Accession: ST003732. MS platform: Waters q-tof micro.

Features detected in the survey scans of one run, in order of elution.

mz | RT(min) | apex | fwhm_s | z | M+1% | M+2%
128.108 | 1.63 | 8.0e2 | 2 | - | - | -
479.397 | 1.63 | 7.9e2 | 2 | - | - | -
97.064 | 1.63 | 7.5e2 | 1 | - | - | -
148.120 | 1.63 | 7.2e2 | 2 | - | - | -
114.094 | 1.63 | 6.8e2 | 2 | - | - | -
164.106 | 1.63 | 6.7e2 | 3 | - | - | -
125.986 | 1.63 | 5.6e2 | 6 | - | - | -
111.080 | 1.63 | 1.1e3 | 3 | - | - | -
105.069 | 1.63 | 8.5e2 | 3 | - | - | -
818.612 | 1.63 | 6.7e2 | 2 | - | - | -
265.145 | 1.63 | 6.5e2 | 2 | - | - | -
222.126 | 1.63 | 5.8e2 | 4 | - | - | -
155.106 | 1.63 | 5.7e2 | 2 | - | - | -
497.433 | 1.63 | 5.5e2 | 2 | - | - | -
247.242 | 1.63 | 4.5e2 | 3 | - | - | -
117.069 | 1.63 | 4.5e2 | 3 | - | - | -
93.074 | 1.64 | 8.8e2 | 2 | - | - | -
178.118 | 1.64 | 6.4e2 | 5 | - | - | -
123.081 | 1.64 | 5.9e2 | 3 | - | - | -
294.169 | 1.64 | 5.1e2 | 2 | - | - | -
267.175 | 1.64 | 9.8e2 | 3 | - | - | -
423.268 | 1.64 | 9.1e2 | 4 | - | - | -
93.070 | 1.64 | 8.5e2 | 4 | - | - | -
334.306 | 1.64 | 8.0e2 | 3 | - | - | -
105.075 | 1.64 | 5.4e2 | 3 | - | - | -
645.462 | 1.64 | 5.0e2 | 1 | - | - | -
170.154 | 1.64 | 4.5e2 | 2 | - | - | -
186.222 | 1.64 | 9.3e2 | 10 | - | - | -
192.139 | 1.64 | 8.7e2 | 3 | - | - | -
435.363 | 1.64 | 6.4e2 | 1 | - | - | -
407.289 | 1.65 | 7.2e2 | 2 | - | - | -
819.636 | 1.65 | 5.2e2 | 3 | - | - | -
115.075 | 1.65 | 5.4e2 | 4 | - | - | -
368.313 | 1.65 | 5.1e2 | 2 | - | - | -
238.152 | 1.66 | 1.0e3 | 4 | - | - | -
267.169 | 1.66 | 8.8e2 | 2 | - | - | -
339.340 | 1.66 | 6.6e2 | 1 | - | - | -
192.133 | 1.66 | 4.7e2 | 1 | - | - | -
436.370 | 1.66 | 4.7e2 | 3 | - | - | -
774.589 | 1.66 | 1.1e3 | 3 | 1 | 50 | -
283.176 | 1.66 | 5.0e2 | 1 | - | - | -
227.205 | 1.67 | 4.5e2 | 2 | - | - | -
452.391 | 1.67 | 1.0e3 | 3 | - | - | -
301.138 | 1.67 | 5.1e2 | 2 | - | - | -
326.373 | 1.67 | 5.6e2 | 2 | - | - | -
385.377 | 1.68 | 9.2e2 | 2 | - | - | -
265.181 | 1.68 | 4.7e2 | 2 | - | - | -
731.570 | 1.69 | 7.1e2 | 2 | - | - | -
301.141 | 1.69 | 7.2e2 | 1 | - | - | -
212.168 | 1.70 | 4.5e2 | 4 | - | - | -
239.150 | 1.70 | 8.3e2 | 2 | - | - | -
267.168 | 1.71 | 1.1e3 | 1 | - | - | -
178.118 | 1.71 | 5.9e2 | 1 | - | - | -
382.438 | 1.71 | 5.3e2 | 2 | - | - | -
435.384 | 1.71 | 4.6e2 | 3 | - | - | -
96.992 | 1.72 | 9.3e2 | 2 | - | - | -
93.070 | 1.72 | 7.4e2 | 3 | - | - | -
774.583 | 1.72 | 5.6e2 | 1 | - | - | -
368.314 | 1.72 | 4.7e2 | 3 | - | - | -
563.425 | 1.72 | 6.3e2 | 2 | - | - | -
136.072 | 1.72 | 5.1e2 | 2 | - | - | -
94.025 | 1.72 | 5.0e2 | 2 | - | - | -
731.590 | 1.72 | 4.9e2 | 1 | - | - | -
208.170 | 1.72 | 1.3e3 | 3 | - | - | -
97.101 | 1.72 | 1.1e3 | 3 | - | - | -
137.095 | 1.72 | 1.0e3 | 3 | - | - | -
123.116 | 1.72 | 9.3e2 | 2 | - | - | -
114.091 | 1.72 | 9.2e2 | 1 | - | - | -
131.085 | 1.72 | 7.8e2 | 3 | - | - | -
103.958 | 1.72 | 6.6e2 | 3 | - | - | -
445.379 | 1.72 | 5.5e2 | 3 | - | - | -
141.090 | 1.72 | 5.0e2 | 3 | - | - | -
149.143 | 1.72 | 4.8e2 | 2 | - | - | -
270.243 | 1.72 | 4.8e2 | 5 | - | - | -
125.097 | 1.73 | 1.0e3 | 2 | - | - | -
249.168 | 1.73 | 1.0e3 | 3 | - | - | -
83.086 | 1.73 | 9.4e2 | 1 | - | - | -
81.069 | 1.73 | 9.4e2 | 3 | - | - | -
164.105 | 1.73 | 8.6e2 | 3 | - | - | -
150.093 | 1.73 | 8.1e2 | 1 | - | - | -
151.098 | 1.73 | 7.7e2 | 2 | - | - | -
180.175 | 1.73 | 7.2e2 | 2 | - | - | -
151.110 | 1.73 | 5.0e2 | 5 | - | - | -
67.054 | 1.73 | 4.7e2 | 1 | - | - | -
135.117 | 1.73 | 1.3e3 | 3 | - | - | -
206.152 | 1.73 | 1.2e3 | 3 | - | - | -
227.190 | 1.73 | 7.3e2 | 4 | - | - | -
310.146 | 1.73 | 7.2e2 | 3 | - | - | -
334.307 | 1.73 | 6.5e2 | 4 | - | - | -
129.090 | 1.73 | 5.9e2 | 3 | - | - | -
282.147 | 1.73 | 5.8e2 | 4 | - | - | -
294.168 | 1.74 | 1.1e3 | 3 | - | - | -
244.250 | 1.74 | 8.2e2 | 4 | - | - | -
105.069 | 1.74 | 6.6e2 | 3 | - | - | -
267.152 | 1.74 | 5.3e2 | 4 | - | - | -
347.313 | 1.74 | 1.2e3 | 2 | 1 | 24 | -
178.120 | 1.74 | 9.0e2 | 3 | - | - | -
199.190 | 1.74 | 9.0e2 | 3 | - | - | -
151.096 | 1.74 | 6.9e2 | 7 | - | - | -
150.088 | 1.74 | 6.2e2 | 4 | - | - | -
265.145 | 1.74 | 5.6e2 | 3 | - | - | -
222.124 | 1.74 | 5.5e2 | 6 | - | - | -
125.987 | 1.74 | 4.9e2 | 3 | - | - | -
96.994 | 1.75 | 9.8e2 | 3 | - | - | -
310.136 | 1.75 | 6.5e2 | 3 | - | - | -
512.414 | 1.75 | 5.2e2 | 3 | - | - | -
151.114 | 1.75 | 4.5e2 | 2 | - | - | -
195.123 | 1.77 | 8.8e2 | 3 | - | - | -
186.218 | 1.77 | 6.7e2 | 2 | - | - | -
239.151 | 1.77 | 9.9e2 | 4 | - | - | -
209.177 | 1.77 | 7.9e2 | 2 | - | - | -
526.427 | 1.77 | 5.9e2 | 1 | - | - | -
540.444 | 1.77 | 5.1e2 | 5 | - | - | -
212.175 | 1.77 | 4.6e2 | 2 | - | - | -
444.378 | 1.78 | 4.5e2 | 2 | - | - | -
643.532 | 1.78 | 6.2e2 | 2 | - | - | -
133.087 | 1.79 | 5.5e2 | 8 | - | - | -
238.154 | 1.79 | 4.8e2 | 2 | - | - | -
326.376 | 1.80 | 6.3e2 | 3 | - | - | -
128.144 | 1.81 | 6.0e2 | 5 | - | - | -
104.107 | 1.81 | 1.1e3 | 3 | - | - | -
240.234 | 1.81 | 4.9e2 | 2 | - | - | -
560.366 | 1.82 | 8.7e2 | 2 | - | - | -
139.124 | 1.82 | 4.9e2 | 3 | - | - | -
270.277 | 1.82 | 6.8e2 | 3 | - | - | -
102.136 | 1.82 | 5.6e2 | 3 | - | - | -
540.390 | 1.83 | 8.2e2 | 1 | - | - | -
512.272 | 1.83 | 4.6e2 | 4 | - | - | -
146.980 | 1.84 | 6.6e2 | 8 | - | - | -
266.166 | 1.84 | 5.5e2 | 1 | - | - | -
167.153 | 1.84 | 1.0e3 | 5 | - | - | -
384.406 | 1.84 | 7.9e2 | 1 | - | - | -
385.381 | 1.84 | 5.1e2 | 2 | - | - | -
560.372 | 1.85 | 4.8e2 | 2 | - | - | -
493.407 | 1.86 | 6.3e2 | 3 | - | - | -
511.433 | 1.87 | 4.5e2 | 2 | - | - | -
512.416 | 1.87 | 5.1e2 | 1 | - | - | -
385.393 | 1.88 | 5.4e2 | 2 | - | - | -
539.379 | 1.88 | 5.2e2 | 2 | - | - | -
301.141 | 1.89 | 7.3e2 | 9 | - | - | -
511.432 | 1.89 | 6.6e2 | 1 | - | - | -
326.375 | 1.89 | 6.1e2 | 3 | - | - | -
350.256 | 1.89 | 6.7e2 | 1 | - | - | -
410.304 | 1.90 | 8.3e2 | 3 | - | - | -
613.435 | 1.90 | 5.6e2 | 3 | - | - | -
133.085 | 1.90 | 4.7e2 | 3 | - | - | -
236.166 | 1.90 | 4.9e2 | 2 | - | - | -
466.409 | 1.90 | 1.0e3 | 3 | - | - | -
150.026 | 1.90 | 4.8e2 | 5 | - | - | -
394.331 | 1.91 | 5.3e2 | 5 | - | - | -
240.232 | 1.91 | 5.0e2 | 3 | - | - | -
326.382 | 1.93 | 6.6e2 | 2 | - | - | -
372.348 | 1.93 | 5.9e2 | 2 | - | - | -
125.986 | 1.93 | 6.1e2 | 3 | - | - | -
186.221 | 1.93 | 9.4e2 | 7 | - | - | -
326.378 | 1.94 | 7.5e2 | 2 | - | - | -
340.410 | 1.94 | 7.0e2 | 2 | - | - | -
1043.593 | 1.94 | 5.3e2 | 3 | - | - | -
379.314 | 1.95 | 9.7e2 | 1 | - | - | -
195.125 | 1.95 | 6.0e2 | 2 | - | - | -
133.086 | 1.95 | 5.4e2 | 1 | - | - | -
339.351 | 1.95 | 5.3e2 | 2 | - | - | -
350.255 | 1.95 | 4.7e2 | 5 | - | - | -
128.144 | 1.96 | 4.5e2 | 3 | - | - | -
396.457 | 1.96 | 1.2e3 | 3 | - | - | -
405.356 | 1.96 | 1.3e3 | 3 | - | - | -
130.159 | 1.96 | 7.1e2 | 8 | - | - | -
240.236 | 1.97 | 5.1e2 | 1 | - | - | -
279.106 | 1.97 | 5.3e2 | 1 | - | - | -
397.462 | 1.97 | 5.1e2 | 2 | - | - | -
167.155 | 1.98 | 9.7e2 | 11 | - | - | -
339.343 | 1.98 | 7.9e2 | 8 | - | - | -
149.033 | 1.99 | 8.8e2 | 1 | - | - | -
301.140 | 1.99 | 7.3e2 | 4 | - | - | -
146.981 | 1.99 | 7.2e2 | 3 | - | - | -
151.100 | 2.00 | 6.1e2 | 2 | - | - | -
339.348 | 2.01 | 7.3e2 | 3 | - | - | -
656.526 | 2.01 | 6.6e2 | 1 | - | - | -
186.224 | 2.01 | 8.2e2 | 1 | - | - | -
139.123 | 2.01 | 6.2e2 | 3 | - | - | -
769.556 | 2.02 | 5.6e2 | 1 | - | - | -
304.297 | 2.02 | 4.8e2 | 3 | - | - | -
186.220 | 2.02 | 9.1e2 | 2 | - | - | -
747.535 | 2.03 | 5.3e2 | 2 | - | - | -
610.407 | 2.03 | 1.1e3 | 3 | - | - | -
393.300 | 2.04 | 4.7e2 | 3 | - | - | -
339.346 | 2.05 | 5.4e2 | 2 | - | - | -
326.377 | 2.05 | 8.9e2 | 3 | - | - | -
151.096 | 2.05 | 4.8e2 | 3 | - | - | -
294.203 | 2.05 | 4.6e2 | 2 | - | - | -
610.414 | 2.06 | 8.6e2 | 1 | - | - | -
612.505 | 2.06 | 6.4e2 | 2 | - | - | -
265.181 | 2.06 | 5.6e2 | 3 | - | - | -
256.226 | 2.06 | 4.8e2 | 2 | - | - | -
703.505 | 2.06 | 5.2e2 | 3 | - | - | -
725.526 | 2.06 | 5.2e2 | 2 | - | - | -
239.148 | 2.07 | 5.5e2 | 2 | - | - | -
436.338 | 2.07 | 4.5e2 | 3 | - | - | -
192.889 | 2.07 | 5.1e2 | 3 | - | - | -
301.138 | 2.08 | 7.6e2 | 3 | - | - | -
